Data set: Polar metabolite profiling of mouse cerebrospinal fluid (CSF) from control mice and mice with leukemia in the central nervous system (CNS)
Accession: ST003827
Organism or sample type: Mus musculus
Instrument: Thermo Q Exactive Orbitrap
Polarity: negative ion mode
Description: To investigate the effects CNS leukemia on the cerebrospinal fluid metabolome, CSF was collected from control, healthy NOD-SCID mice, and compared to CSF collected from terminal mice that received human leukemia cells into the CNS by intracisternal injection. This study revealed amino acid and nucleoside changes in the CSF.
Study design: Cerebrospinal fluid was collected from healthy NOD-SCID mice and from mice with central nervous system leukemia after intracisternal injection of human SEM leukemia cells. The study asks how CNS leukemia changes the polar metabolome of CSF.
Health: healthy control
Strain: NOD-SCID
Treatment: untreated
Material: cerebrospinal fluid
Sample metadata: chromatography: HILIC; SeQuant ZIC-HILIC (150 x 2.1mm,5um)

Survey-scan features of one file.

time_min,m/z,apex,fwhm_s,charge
17.83,326.852,3.1e6,21,-
17.83,260.880,2.9e6,20,-
17.83,206.912,1.2e6,24,-
17.83,200.942,7.9e5,27,-
17.83,72.970,7.3e5,24,-
17.83,448.791,4.8e5,16,-
17.83,205.917,4.7e5,24,-
17.85,382.819,4.5e5,16,-
17.88,220.887,2.6e6,21,-
17.91,139.976,3.1e6,31,-
17.91,95.986,2.1e6,31,-
17.91,129.019,2.1e6,8,-
17.91,111.009,6.6e5,139,-
17.96,127.004,6.3e5,10,-
17.99,145.014,1.6e6,10,-
18.10,362.994,9.9e5,3,1
18.10,275.013,7.5e5,3,1
18.10,426.938,5.6e5,3,1
18.12,129.019,2.1e6,18,-
18.15,99.009,1.1e6,184,1
18.15,110.025,5.1e5,59,-
18.18,89.024,3.9e6,52,-
18.18,75.009,1.4e6,44,-
18.42,127.004,6.5e5,31,-
18.45,87.009,7.6e5,109,-
18.45,94.993,6.9e5,37,-
18.51,145.014,1.8e6,28,-
18.53,306.986,3.0e6,3,1
18.53,416.948,1.3e6,3,1
18.53,364.992,1.2e6,3,1
18.53,257.982,1.0e6,3,1
18.53,362.994,7.2e5,3,1
18.53,75.009,1.5e6,10,-
18.72,75.009,1.5e6,23,-
18.75,89.025,3.6e6,18,-
19.11,147.030,2.2e6,64,-
19.11,75.009,1.4e6,10,-
19.11,94.993,7.8e5,39,-
19.30,122.968,1.4e6,7,-
19.30,306.986,1.3e6,3,1
19.30,257.982,9.5e5,3,1
19.30,416.948,7.7e5,3,1
19.30,334.897,7.4e5,3,-
19.30,103.999,6.1e5,7,-
19.30,294.904,5.9e5,3,-
19.30,400.869,5.2e5,3,1
19.30,426.938,4.7e5,4,1
19.32,129.019,1.8e6,10,-
19.32,127.004,6.8e5,21,-
19.49,145.014,1.7e6,70,-
19.60,127.004,6.4e5,23,-
19.62,123.057,7.2e5,13,-
19.79,94.993,9.6e5,43,-
19.90,110.025,4.7e5,72,-
19.98,75.009,1.6e6,61,-
20.01,147.030,2.1e6,46,-
20.01,123.056,7.6e5,34,-
20.01,88.004,6.5e5,134,-
20.06,127.004,6.0e5,15,-
20.17,111.009,5.3e5,7,-
20.20,94.993,1.0e6,23,-
20.25,87.009,7.5e5,75,-
20.33,124.040,9.1e5,16,-
20.50,127.004,5.7e5,23,-
20.52,88.004,6.5e5,31,-
20.63,75.009,1.5e6,8,1
20.66,129.019,1.9e6,80,-
20.66,123.057,8.9e5,21,-
20.77,111.009,6.7e5,36,-
20.80,96.970,1.5e6,29,-
20.80,127.004,6.0e5,11,-
